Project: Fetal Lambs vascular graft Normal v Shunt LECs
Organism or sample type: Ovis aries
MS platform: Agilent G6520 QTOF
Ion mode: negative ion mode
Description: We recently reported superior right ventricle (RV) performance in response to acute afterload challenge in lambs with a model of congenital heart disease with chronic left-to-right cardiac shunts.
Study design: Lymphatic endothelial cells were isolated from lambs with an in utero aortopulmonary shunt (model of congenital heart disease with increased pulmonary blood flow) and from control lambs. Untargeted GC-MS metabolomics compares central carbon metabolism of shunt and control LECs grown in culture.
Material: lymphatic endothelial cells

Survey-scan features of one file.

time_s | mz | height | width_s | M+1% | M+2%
478 | 164.997 | 1.0e3 | 6 | - | -
478 | 157.084 | 9.7e2 | 12 | - | -
478 | 440.851 | 8.8e2 | 29 | - | -
479 | 249.151 | 1.0e3 | 6 | - | -
479 | 420.863 | 8.1e2 | 11 | - | -
480 | 230.983 | 1.2e3 | 24 | - | -
480 | 218.928 | 8.4e2 | 5 | - | -
481 | 984.987 | 1.0e3 | 9 | - | -
481 | 406.867 | 9.5e2 | 36 | - | -
482 | 241.220 | 9.2e2 | 14 | - | -
483 | 352.855 | 8.3e2 | 22 | - | -
484 | 706.994 | 1.6e3 | 267 | - | -
485 | 1040.038 | 1.3e3 | 77 | - | -
485 | 295.230 | 9.4e2 | 27 | - | -
486 | 136.871 | 1.0e3 | 34 | - | -
486 | 286.974 | 9.3e2 | 19 | - | -
486 | 969.014 | 9.2e2 | 20 | - | -
486 | 416.812 | 8.7e2 | 16 | - | -
486 | 220.924 | 8.0e2 | 16 | - | -
488 | 208.070 | 1.5e3 | 108 | - | -
488 | 422.841 | 1.2e3 | 6 | - | -
488 | 277.207 | 9.7e2 | 10 | - | -
488 | 445.182 | 8.7e2 | 5 | - | -
488 | 186.965 | 8.5e2 | 9 | - | -
488 | 339.199 | 8.4e2 | 11 | - | -
489 | 280.987 | 1.3e3 | 8 | - | -
490 | 216.923 | 9.4e2 | 40 | - | -
491 | 434.878 | 9.2e2 | 22 | - | -
492 | 422.849 | 1.1e3 | 4 | - | -
492 | 436.867 | 9.7e2 | 11 | - | -
492 | 1042.033 | 8.5e2 | 129 | - | -
494 | 243.966 | 1.2e3 | 22 | - | -
494 | 249.153 | 9.3e2 | 11 | - | -
494 | 156.952 | 8.2e2 | 10 | - | -
495 | 129.054 | 1.0e3 | 7 | - | -
495 | 420.857 | 8.8e2 | 20 | - | -
495 | 204.909 | 8.1e2 | 10 | - | -
496 | 311.171 | 1.3e3 | 13 | 32 | -
496 | 164.999 | 1.2e3 | 19 | - | -
496 | 278.944 | 1.1e3 | 32 | - | -
496 | 230.987 | 1.0e3 | 28 | - | -
496 | 218.927 | 8.3e2 | 19 | - | -
497 | 304.988 | 1.3e3 | 51 | - | -
497 | 339.204 | 1.1e3 | 10 | - | -
498 | 412.830 | 1.1e3 | 13 | - | -
498 | 264.926 | 8.0e2 | 12 | - | -
499 | 194.986 | 8.7e2 | 15 | - | -
501 | 410.850 | 1.3e3 | 35 | - | -
502 | 426.837 | 8.7e2 | 11 | - | -
503 | 201.109 | 1.3e3 | 10 | - | -
503 | 691.975 | 1.2e3 | 44 | - | -
503 | 222.028 | 8.5e2 | 7 | - | -
503 | 301.213 | 8.2e2 | 21 | - | -
504 | 232.925 | 1.4e3 | 44 | - | -
504 | 176.987 | 1.1e3 | 22 | - | -
504 | 412.835 | 1.1e3 | 13 | - | -
505 | 241.217 | 1.2e3 | 103 | - | -
505 | 323.013 | 1.0e3 | 11 | - | -
505 | 186.963 | 9.1e2 | 12 | - | -
506 | 414.822 | 1.0e3 | 7 | - | -
507 | 319.230 | 1.0e3 | 17 | - | -
507 | 263.999 | 8.4e2 | 13 | - | -
508 | 265.147 | 1.4e3 | 26 | - | -
509 | 202.987 | 1.7e3 | 6 | - | -
509 | 424.838 | 1.1e3 | 65 | - | -
509 | 339.199 | 8.8e2 | 73 | - | -
510 | 116.072 | 1.3e3 | 43 | - | -
510 | 422.844 | 1.2e3 | 18 | - | -
510 | 269.245 | 9.8e2 | 68 | - | -
510 | 204.913 | 8.1e2 | 40 | - | -
511 | 230.983 | 1.2e3 | 18 | - | -
511 | 214.146 | 8.9e2 | 15 | - | -
511 | 293.188 | 8.8e2 | 17 | - | -
511 | 984.998 | 8.5e2 | 11 | - | -
512 | 158.918 | 8.4e2 | 10 | - | -
513 | 164.998 | 9.8e2 | 8 | - | -
513 | 352.849 | 8.8e2 | 35 | - | -
514 | 285.102 | 1.1e3 | 26 | - | -
514 | 243.969 | 1.1e3 | 31 | - | -
514 | 438.858 | 9.6e2 | 32 | - | -
515 | 436.858 | 1.1e3 | 28 | - | -
515 | 406.861 | 8.7e2 | 19 | - | -
515 | 470.886 | 8.5e2 | 14 | - | -
516 | 305.214 | 1.3e3 | 9 | - | -
517 | 184.962 | 8.6e2 | 7 | - | -
519 | 276.945 | 1.1e3 | 39 | - | -
519 | 161.006 | 8.9e2 | 12 | - | -
519 | 496.874 | 8.3e2 | 8 | - | -
520 | 201.112 | 1.4e3 | 36 | - | -
520 | 230.986 | 1.3e3 | 36 | - | -
520 | 256.898 | 1.2e3 | 34 | - | -
520 | 177.040 | 1.0e3 | 16 | - | -
522 | 202.987 | 1.6e3 | 13 | - | -
522 | 280.991 | 1.3e3 | 21 | - | -
522 | 194.884 | 1.2e3 | 5 | - | -
522 | 176.989 | 9.0e2 | 10 | - | -
522 | 422.850 | 8.8e2 | 4 | - | -
522 | 342.958 | 8.7e2 | 14 | - | -
522 | 436.864 | 8.1e2 | 7 | - | -
523 | 165.001 | 9.8e2 | 17 | - | -
523 | 241.973 | 8.3e2 | 6 | - | -
524 | 263.991 | 1.1e3 | 10 | - | -
524 | 807.997 | 1.0e3 | 8 | - | -
525 | 182.964 | 1.6e3 | 56 | - | -
525 | 187.010 | 1.4e3 | 18 | - | -
525 | 277.205 | 8.4e2 | 11 | - | -
526 | 249.976 | 1.3e3 | 55 | - | -
526 | 264.929 | 8.2e2 | 24 | - | -
526 | 168.835 | 8.1e2 | 30 | - | -
527 | 867.007 | 1.0e3 | 90 | - | -
528 | 286.974 | 8.6e2 | 24 | - | -
529 | 285.098 | 9.2e2 | 6 | - | -
529 | 420.861 | 8.3e2 | 8 | - | -
531 | 256.901 | 1.3e3 | 7 | - | -
531 | 305.215 | 1.0e3 | 7 | - | -
532 | 176.987 | 1.0e3 | 11 | - | -
532 | 412.824 | 1.0e3 | 7 | - | -
532 | 365.019 | 9.1e2 | 42 | - | -
532 | 171.102 | 8.9e2 | 29 | - | -
533 | 138.942 | 9.5e2 | 71 | - | -
533 | 278.942 | 9.0e2 | 12 | - | -
534 | 414.814 | 1.2e3 | 107 | - | -
534 | 194.883 | 1.1e3 | 39 | - | -
535 | 280.234 | 1.2e3 | 13 | - | -
536 | 194.935 | 1.0e3 | 17 | - | -
536 | 293.186 | 9.3e2 | 22 | - | -
536 | 414.819 | 9.2e2 | 7 | - | -
536 | 180.861 | 9.0e2 | 82 | - | -
537 | 265.148 | 1.3e3 | 21 | - | -
537 | 319.230 | 1.1e3 | 27 | - | -
537 | 438.853 | 9.5e2 | 36 | - | -
537 | 396.220 | 8.1e2 | 25 | - | -
538 | 280.989 | 1.2e3 | 20 | - | -
539 | 178.976 | 1.6e3 | 18 | - | -
539 | 305.218 | 1.3e3 | 85 | - | -
539 | 130.992 | 1.1e3 | 48 | - | -
539 | 243.967 | 1.1e3 | 28 | - | -
540 | 438.860 | 8.3e2 | 23 | - | -
541 | 201.115 | 1.1e3 | 17 | - | -
541 | 269.248 | 8.9e2 | 25 | - | -
542 | 252.904 | 1.3e3 | 10 | - | -
542 | 187.008 | 1.2e3 | 24 | - | -
542 | 434.868 | 1.1e3 | 23 | - | -
543 | 969.006 | 1.0e3 | 40 | - | -
544 | 252.902 | 1.3e3 | 73 | - | -
544 | 280.237 | 1.2e3 | 10 | - | -
544 | 984.997 | 9.0e2 | 87 | - | -
545 | 161.008 | 9.6e2 | 10 | - | -
545 | 202.031 | 8.4e2 | 9 | - | -
546 | 291.198 | 1.2e3 | 28 | - | -
546 | 304.989 | 9.6e2 | 15 | - | -
546 | 997.013 | 9.2e2 | 21 | - | -
546 | 165.002 | 8.9e2 | 14 | - | -
546 | 436.861 | 8.4e2 | 15 | - | -
547 | 410.844 | 1.2e3 | 13 | - | -
547 | 194.989 | 1.0e3 | 14 | - | -
547 | 216.926 | 8.1e2 | 34 | - | -
548 | 412.832 | 1.0e3 | 24 | - | -
548 | 285.102 | 9.5e2 | 31 | - | -
548 | 420.852 | 8.0e2 | 12 | - | -
548 | 470.889 | 7.9e2 | 12 | - | -
550 | 161.005 | 1.2e3 | 63 | - | -
550 | 297.241 | 8.4e2 | 17 | - | -
551 | 151.053 | 1.1e3 | 11 | - | -
551 | 422.848 | 1.1e3 | 13 | - | -
552 | 202.990 | 1.6e3 | 10 | - | -
552 | 426.836 | 1.1e3 | 16 | - | -
553 | 138.019 | 9.1e2 | 80 | - | -
553 | 208.934 | 8.1e2 | 18 | - | -
554 | 280.994 | 1.2e3 | 21 | - | -
554 | 134.878 | 9.4e2 | 12 | - | -
555 | 280.235 | 1.2e3 | 31 | - | -
555 | 291.201 | 1.0e3 | 44 | - | -
555 | 286.911 | 9.1e2 | 19 | - | -
556 | 247.049 | 1.2e3 | 10 | - | -
556 | 164.999 | 1.2e3 | 26 | - | -
557 | 422.841 | 1.2e3 | 26 | - | -
557 | 304.993 | 9.0e2 | 5 | - | -
557 | 416.805 | 8.5e2 | 10 | - | -
559 | 412.825 | 1.2e3 | 28 | - | -
559 | 161.007 | 1.1e3 | 10 | - | -
561 | 176.989 | 1.1e3 | 35 | - | -
561 | 208.073 | 8.2e2 | 23 | - | -
563 | 233.046 | 1.4e3 | 121 | - | -
563 | 323.011 | 1.2e3 | 27 | - | -
563 | 201.112 | 1.0e3 | 29 | - | -
564 | 304.988 | 9.0e2 | 24 | - | -
565 | 302.990 | 1.3e3 | 17 | - | -
566 | 424.837 | 1.3e3 | 60 | - | -
566 | 908.052 | 1.1e3 | 160 | - | -
566 | 187.008 | 1.1e3 | 10 | - | -
566 | 410.841 | 9.9e2 | 5 | - | -
566 | 997.011 | 9.7e2 | 24 | - | -
566 | 325.189 | 9.1e2 | 8 | - | -
566 | 398.814 | 8.2e2 | 15 | - | -
566 | 394.841 | 8.1e2 | 13 | - | -
567 | 194.939 | 1.1e3 | 14 | - | -
567 | 969.002 | 9.9e2 | 27 | - | -
567 | 263.992 | 8.9e2 | 8 | - | -
567 | 285.102 | 8.7e2 | 9 | - | -
568 | 278.940 | 8.1e2 | 17 | - | -
569 | 176.993 | 1.2e3 | 10 | - | -
569 | 969.013 | 9.5e2 | 13 | - | -
570 | 130.992 | 1.3e3 | 60 | - | -
570 | 262.932 | 1.2e3 | 57 | - | -
570 | 194.988 | 9.8e2 | 20 | - | -
570 | 180.993 | 9.1e2 | 14 | - | -
572 | 177.036 | 8.5e2 | 23 | - | -
573 | 202.996 | 1.4e3 | 12 | - | -
573 | 187.008 | 1.3e3 | 54 | - | -
574 | 207.133 | 9.0e2 | 6 | - | -
574 | 146.989 | 8.3e2 | 41 | - | -
574 | 285.096 | 8.2e2 | 7 | - | -
576 | 330.981 | 1.0e3 | 25 | - | -
576 | 232.928 | 9.8e2 | 7 | - | -
576 | 276.948 | 8.5e2 | 30 | - | -
577 | 151.052 | 1.2e3 | 17 | - | -
577 | 177.041 | 8.8e2 | 17 | - | -
578 | 230.984 | 1.2e3 | 43 | - | -
579 | 410.832 | 1.0e3 | 12 | - | -
579 | 394.845 | 9.5e2 | 80 | - | -
579 | 297.244 | 8.1e2 | 20 | - | -
580 | 176.992 | 1.3e3 | 12 | - | -
580 | 305.220 | 1.1e3 | 11 | - | -
580 | 262.932 | 8.7e2 | 11 | - | -
580 | 280.990 | 8.4e2 | 7 | - | -
580 | 420.850 | 8.0e2 | 20 | - | -
581 | 426.834 | 9.2e2 | 16 | - | -
581 | 280.239 | 8.9e2 | 14 | - | -
581 | 155.946 | 8.2e2 | 23 | - | -
582 | 412.819 | 1.2e3 | 9 | - | -
582 | 264.926 | 8.0e2 | 7 | - | -
583 | 311.170 | 1.1e3 | 31 | - | -
583 | 422.844 | 1.1e3 | 22 | - | -
583 | 180.993 | 8.3e2 | 10 | - | -
584 | 256.901 | 1.1e3 | 10 | - | -
584 | 168.836 | 9.0e2 | 57 | - | -
584 | 201.111 | 8.7e2 | 20 | - | -
586 | 408.839 | 9.7e2 | 7 | - | -
586 | 285.100 | 8.3e2 | 15 | - | -
588 | 129.093 | 1.1e3 | 8 | - | -
589 | 136.936 | 1.4e3 | 62 | - | -
590 | 262.931 | 1.1e3 | 17 | - | -
591 | 400.795 | 1.4e3 | 13 | - | -
591 | 186.966 | 1.0e3 | 46 | - | -
592 | 396.838 | 1.2e3 | 70 | - | -
592 | 235.182 | 8.7e2 | 10 | - | -
593 | 182.964 | 1.3e3 | 61 | - | -
593 | 134.982 | 1.1e3 | 31 | - | -
593 | 180.861 | 1.1e3 | 44 | - | -
593 | 969.012 | 1.0e3 | 16 | - | -
594 | 406.854 | 1.1e3 | 18 | - | -
594 | 280.234 | 1.1e3 | 11 | - | -
594 | 232.928 | 1.1e3 | 9 | - | -
594 | 484.865 | 8.3e2 | 13 | - | -
595 | 176.988 | 9.9e2 | 4 | - | -
595 | 161.005 | 9.8e2 | 37 | - | -
595 | 177.039 | 8.3e2 | 6 | - | -
596 | 269.246 | 8.4e2 | 4 | - | -
596 | 164.999 | 8.1e2 | 8 | - | -
597 | 412.820 | 1.3e3 | 10 | - | -
597 | 997.006 | 8.7e2 | 10 | - | -
597 | 474.838 | 8.6e2 | 17 | - | -
598 | 394.841 | 1.0e3 | 21 | - | -
598 | 184.961 | 9.5e2 | 51 | - | -
598 | 319.229 | 8.1e2 | 21 | - | -
599 | 152.036 | 8.6e2 | 10 | - | -
600 | 422.845 | 9.8e2 | 16 | - | -
600 | 177.041 | 8.2e2 | 4 | - | -
601 | 300.995 | 1.4e3 | 15 | - | -
601 | 280.993 | 8.8e2 | 6 | - | -
601 | 285.097 | 8.5e2 | 15 | - | -
601 | 351.231 | 8.0e2 | 10 | - | -
602 | 235.182 | 8.4e2 | 25 | - | -
602 | 264.926 | 7.9e2 | 7 | - | -
603 | 325.188 | 9.7e2 | 5 | - | -
603 | 424.834 | 9.4e2 | 10 | - | -
603 | 997.015 | 8.9e2 | 91 | - | -
604 | 408.843 | 9.3e2 | 6 | - | -
605 | 780.027 | 1.0e3 | 146 | - | -
606 | 256.898 | 1.2e3 | 27 | - | -
606 | 422.840 | 1.2e3 | 43 | - | -
606 | 280.237 | 1.0e3 | 25 | - | -
606 | 302.989 | 9.4e2 | 59 | - | -
607 | 249.976 | 1.1e3 | 28 | - | -
608 | 412.824 | 1.3e3 | 14 | - | -
608 | 235.180 | 9.2e2 | 39 | - | -
608 | 171.102 | 8.7e2 | 23 | - | -
609 | 445.195 | 8.3e2 | 6 | - | -
610 | 396.215 | 1.3e3 | 11 | - | -
610 | 325.185 | 1.2e3 | 5 | - | -
611 | 691.974 | 1.3e3 | 189 | - | -
611 | 249.146 | 9.6e2 | 5 | - | -
612 | 178.977 | 1.7e3 | 17 | - | -
612 | 265.148 | 1.2e3 | 75 | - | -
612 | 201.114 | 1.1e3 | 40 | - | -
612 | 291.199 | 1.0e3 | 33 | - | -
612 | 180.992 | 8.4e2 | 17 | - | -
612 | 1041.040 | 8.0e2 | 81 | - | -
613 | 128.035 | 1.6e3 | 12 | - | -
615 | 121.030 | 1.5e3 | 152 | - | -
615 | 311.167 | 1.1e3 | 17 | - | -
615 | 969.000 | 8.4e2 | 8 | - | -
615 | 173.959 | 8.0e2 | 72 | - | -
616 | 398.815 | 1.0e3 | 8 | - | -
616 | 253.216 | 9.4e2 | 34 | - | -
616 | 285.104 | 8.8e2 | 25 | - | -
617 | 243.969 | 1.2e3 | 33 | - | -
617 | 119.135 | 8.9e2 | 156 | - | -
618 | 177.037 | 8.7e2 | 21 | - | -
619 | 202.991 | 1.7e3 | 78 | - | -
619 | 264.928 | 9.2e2 | 76 | - | -
620 | 325.183 | 1.2e3 | 15 | - | -
620 | 136.934 | 9.9e2 | 11 | - | -
620 | 280.991 | 8.5e2 | 13 | - | -
621 | 400.801 | 1.1e3 | 13 | - | -
621 | 311.173 | 8.7e2 | 7 | - | -
622 | 414.815 | 7.9e2 | 11 | - | -
624 | 424.839 | 9.3e2 | 31 | - | -
624 | 156.950 | 8.0e2 | 17 | - | -
625 | 311.168 | 1.0e3 | 7 | - | -
626 | 412.817 | 1.1e3 | 11 | - | -
626 | 408.831 | 1.1e3 | 8 | - | -
626 | 269.246 | 9.5e2 | 12 | - | -
627 | 1176.236 | 1.5e3 | 41 | 42 | -
627 | 262.930 | 8.5e2 | 13 | - | -
628 | 396.831 | 8.3e2 | 27 | - | -
628 | 277.214 | 8.1e2 | 6 | - | -
629 | 176.985 | 1.2e3 | 6 | - | -
629 | 807.989 | 1.2e3 | 149 | - | -
629 | 396.219 | 1.1e3 | 41 | - | -
629 | 1031.013 | 8.4e2 | 56 | - | -
629 | 138.018 | 8.2e2 | 35 | - | -
629 | 168.837 | 8.1e2 | 43 | - | -
630 | 249.978 | 9.7e2 | 23 | - | -
630 | 305.220 | 9.1e2 | 51 | - | -
630 | 162.974 | 8.6e2 | 15 | - | -
631 | 325.181 | 1.3e3 | 5 | - | -
632 | 194.935 | 1.1e3 | 9 | - | -
632 | 134.978 | 9.7e2 | 34 | - | -
633 | 256.899 | 1.2e3 | 38 | - | -
634 | 280.235 | 1.4e3 | 44 | - | -
634 | 400.799 | 1.2e3 | 9 | - | -
635 | 484.862 | 8.2e2 | 67 | - | -
636 | 325.186 | 8.5e2 | 17 | - | -
637 | 402.790 | 1.1e3 | 53 | - | -
638 | 396.827 | 1.1e3 | 13 | - | -
638 | 388.815 | 8.5e2 | 78 | - | -
639 | 396.217 | 1.2e3 | 74 | - | -
639 | 978.978 | 1.1e3 | 79 | - | -
639 | 177.039 | 1.0e3 | 6 | - | -
639 | 230.985 | 9.2e2 | 40 | - | -
639 | 420.841 | 8.4e2 | 7 | - | -
641 | 394.846 | 8.7e2 | 7 | - | -
641 | 280.990 | 7.9e2 | 7 | - | -
642 | 300.991 | 1.1e3 | 39 | - | -
642 | 396.836 | 9.8e2 | 8 | - | -
642 | 265.146 | 9.7e2 | 17 | - | -
642 | 249.979 | 9.4e2 | 8 | - | -
643 | 241.217 | 1.2e3 | 53 | - | -
643 | 414.813 | 1.0e3 | 14 | - | -
645 | 262.934 | 1.1e3 | 10 | - | -
645 | 204.912 | 8.8e2 | 25 | - | -
645 | 386.816 | 8.4e2 | 32 | - | -
648 | 227.199 | 1.3e3 | 17 | - | -
648 | 194.932 | 1.0e3 | 11 | - | -
648 | 163.019 | 9.6e2 | 18 | - | -
648 | 201.113 | 9.4e2 | 33 | - | -
648 | 351.234 | 7.9e2 | 11 | - | -
649 | 176.045 | 1.2e3 | 30 | - | -
650 | 129.091 | 9.8e2 | 70 | - | -
650 | 422.837 | 9.1e2 | 10 | - | -
651 | 408.831 | 1.1e3 | 36 | - | -
651 | 969.007 | 9.6e2 | 42 | - | -
653 | 400.801 | 1.3e3 | 13 | - | -
653 | 424.837 | 9.9e2 | 43 | - | -
653 | 180.990 | 9.3e2 | 22 | - | -
654 | 202.988 | 1.4e3 | 8 | - | -
655 | 204.912 | 1.1e3 | 6 | - | -
655 | 232.926 | 9.8e2 | 18 | - | -
656 | 766.013 | 9.5e2 | 55 | - | -
657 | 414.814 | 9.5e2 | 11 | - | -
658 | 422.844 | 9.4e2 | 8 | - | -
658 | 134.979 | 9.2e2 | 29 | - | -
659 | 182.963 | 1.0e3 | 27 | - | -
660 | 263.034 | 1.5e3 | 53 | - | -
662 | 138.869 | 1.4e3 | 217 | - | -
664 | 410.828 | 1.2e3 | 6 | - | -
665 | 227.204 | 1.6e3 | 19 | - | -
666 | 194.937 | 1.2e3 | 26 | - | -
667 | 241.216 | 8.9e2 | 58 | - | -
669 | 162.973 | 1.4e3 | 24 | - | -
669 | 400.798 | 1.2e3 | 6 | - | -
670 | 202.987 | 1.3e3 | 10 | - | -
671 | 474.835 | 9.2e2 | 13 | - | -
672 | 400.792 | 1.5e3 | 13 | - | -
673 | 691.979 | 9.1e2 | 16 | - | -
674 | 396.830 | 1.0e3 | 12 | - | -
675 | 199.170 | 1.2e3 | 69 | - | -
675 | 115.074 | 1.1e3 | 18 | - | -
